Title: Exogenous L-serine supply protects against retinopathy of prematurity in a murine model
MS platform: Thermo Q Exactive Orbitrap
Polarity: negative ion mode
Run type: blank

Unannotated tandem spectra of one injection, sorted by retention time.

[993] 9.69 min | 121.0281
strong (>30%): 54.382 60.858 61.649 61.782 62.231 62.319 63.266 63.414 69.918 78.386 84.702 86.584 88.490 88.660 89.349 97.531 115.576 121.028

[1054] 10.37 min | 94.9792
strong (>30%): 76.969 94.979

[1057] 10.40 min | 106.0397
strong (>30%): 106.040
medium (5-30%): 64.018 65.013 69.892 69.918 85.942

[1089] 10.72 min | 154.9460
strong (>30%): 154.946
weak (<5%): 53.082 60.083 76.969 87.076 134.042

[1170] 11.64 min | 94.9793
strong (>30%): 76.969 94.979

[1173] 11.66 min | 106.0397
strong (>30%): 106.040
medium (5-30%): 53.049 64.018 65.013 79.951

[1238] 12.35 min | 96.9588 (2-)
strong (>30%): 78.958 96.959
medium (5-30%): 79.956

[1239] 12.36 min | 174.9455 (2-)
strong (>30%): 78.958
medium (5-30%): 174.946
weak (<5%): 156.926

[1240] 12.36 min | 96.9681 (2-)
strong (>30%): 78.958
medium (5-30%): 79.956

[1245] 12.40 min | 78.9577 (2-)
strong (>30%): 78.958
weak (<5%): 54.052 55.382 60.596 61.250 62.022 62.184 62.229 62.726 62.963 63.831 64.114 69.916 75.131 84.698 88.488 91.720

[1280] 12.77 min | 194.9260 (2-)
strong (>30%): 96.959

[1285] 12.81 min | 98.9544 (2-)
strong (>30%): 98.954
medium (5-30%): 81.952
weak (<5%): 60.989 61.515 62.228 62.727 62.863 63.693 65.619 69.917 78.385 81.960 83.733 87.295 88.490 91.472 96.480 100.682 102.480 106.583 115.580

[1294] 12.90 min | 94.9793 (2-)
strong (>30%): 76.969 94.979

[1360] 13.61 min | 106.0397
strong (>30%): 106.040
medium (5-30%): 60.006 64.018 65.013 69.917 90.052

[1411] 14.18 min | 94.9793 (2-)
strong (>30%): 76.969 94.979

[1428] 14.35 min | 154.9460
strong (>30%): 154.946
weak (<5%): 58.086 60.028 68.957 69.917 76.969 88.887 134.043

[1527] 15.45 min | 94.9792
strong (>30%): 76.969 94.979

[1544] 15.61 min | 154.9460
strong (>30%): 154.946
weak (<5%): 69.917 76.969 134.044 146.158

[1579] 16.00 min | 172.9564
strong (>30%): 154.946
medium (5-30%): 76.969 172.957

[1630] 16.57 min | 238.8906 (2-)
strong (>30%): 78.958 158.924 238.891
weak (<5%): 220.880

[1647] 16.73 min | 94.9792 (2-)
strong (>30%): 76.969 94.979

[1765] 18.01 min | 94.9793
strong (>30%): 76.969 94.979

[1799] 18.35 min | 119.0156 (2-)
strong (>30%): 76.969 94.979 119.016
medium (5-30%): 54.157 56.012 58.452 60.468 60.974 60.986 61.121 61.251 62.223 62.226 62.727 63.553 69.915 74.328 78.381 78.385 82.982 88.489 100.678

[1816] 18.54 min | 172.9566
strong (>30%): 154.946
medium (5-30%): 76.969 172.957

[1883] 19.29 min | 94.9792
strong (>30%): 76.969 94.979

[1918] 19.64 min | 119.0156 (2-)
strong (>30%): 76.969 94.979 119.016
medium (5-30%): 50.791 55.730 59.966 60.974 62.223 62.589 63.060 63.275 65.402 69.891 69.915 78.385 79.950 84.695 88.487 88.493 88.889 100.681 108.745

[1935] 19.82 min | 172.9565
strong (>30%): 154.946
medium (5-30%): 76.969 172.957

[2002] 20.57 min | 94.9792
strong (>30%): 76.969 94.979

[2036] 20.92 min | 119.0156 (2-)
strong (>30%): 76.969 94.979 119.016
medium (5-30%): 53.508 58.086 60.974 62.222 63.833 64.112 64.968 66.729 69.891 69.917 71.295 78.380 78.385 83.820 84.694 88.485 95.962 115.581

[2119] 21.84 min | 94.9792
strong (>30%): 76.969 94.979

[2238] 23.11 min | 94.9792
strong (>30%): 76.969 94.979

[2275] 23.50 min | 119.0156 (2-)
strong (>30%): 76.969 94.979 119.016
medium (5-30%): 60.597 60.974 60.990 61.914 61.917 62.184 62.220 62.726 63.275 63.415 67.636 78.382 79.756 84.692 87.074 88.484 101.861 114.122 134.038

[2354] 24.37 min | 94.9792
strong (>30%): 76.969 94.979

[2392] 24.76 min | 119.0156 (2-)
strong (>30%): 76.969 94.979 119.016
medium (5-30%): 51.830 58.923 60.974 61.513 62.220 62.319 63.554 69.916 78.354 78.385 84.690 84.993 88.490 91.688 100.678 115.575 128.198 134.039 137.026

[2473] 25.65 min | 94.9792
strong (>30%): 76.969 94.979

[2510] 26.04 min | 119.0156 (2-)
strong (>30%): 76.969 94.979 119.016
medium (5-30%): 52.957 58.701 60.974 61.250 62.221 62.386 62.727 63.554 64.255 69.916 78.385 84.690 85.858 86.851 87.297 100.677 115.574

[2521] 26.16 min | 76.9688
strong (>30%): 76.969
medium (5-30%): 59.966
weak (<5%): 52.476 57.151 58.946 60.209 60.277 61.515 62.223 62.589 65.402 69.915

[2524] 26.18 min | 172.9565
strong (>30%): 154.946
medium (5-30%): 76.969 172.957

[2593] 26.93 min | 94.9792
strong (>30%): 76.969 94.979

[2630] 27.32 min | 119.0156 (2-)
strong (>30%): 76.969 94.979 119.016
medium (5-30%): 53.887 60.974 61.249 61.252 61.648 61.916 61.983 66.881 67.792 69.915 78.353 78.383 79.366 83.610 84.694 87.723 88.487 101.005 134.040

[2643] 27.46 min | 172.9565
strong (>30%): 154.946
medium (5-30%): 76.969 172.957

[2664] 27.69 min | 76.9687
strong (>30%): 76.969
medium (5-30%): 59.966
weak (<5%): 51.914 60.274 60.469 60.727 62.223 67.563 68.409

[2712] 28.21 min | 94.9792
strong (>30%): 76.969 94.979

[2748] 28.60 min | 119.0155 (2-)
strong (>30%): 76.969 94.979 119.016
medium (5-30%): 60.974 61.516 62.100 62.224 62.748 62.863 64.679 66.881 78.384 78.785 81.143 82.364 84.690 84.695 85.314 88.485 100.679 115.578 134.037

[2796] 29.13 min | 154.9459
strong (>30%): 154.946
weak (<5%): 57.046 60.021 76.969 134.034

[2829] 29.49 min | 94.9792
strong (>30%): 76.969 94.979

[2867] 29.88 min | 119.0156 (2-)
strong (>30%): 76.969 94.979 119.016
medium (5-30%): 55.097 60.727 60.974 60.987 61.914 62.221 62.225 62.726 63.138 63.415 64.826 67.486 69.890 69.917 78.382 84.692 88.487 100.681 134.040
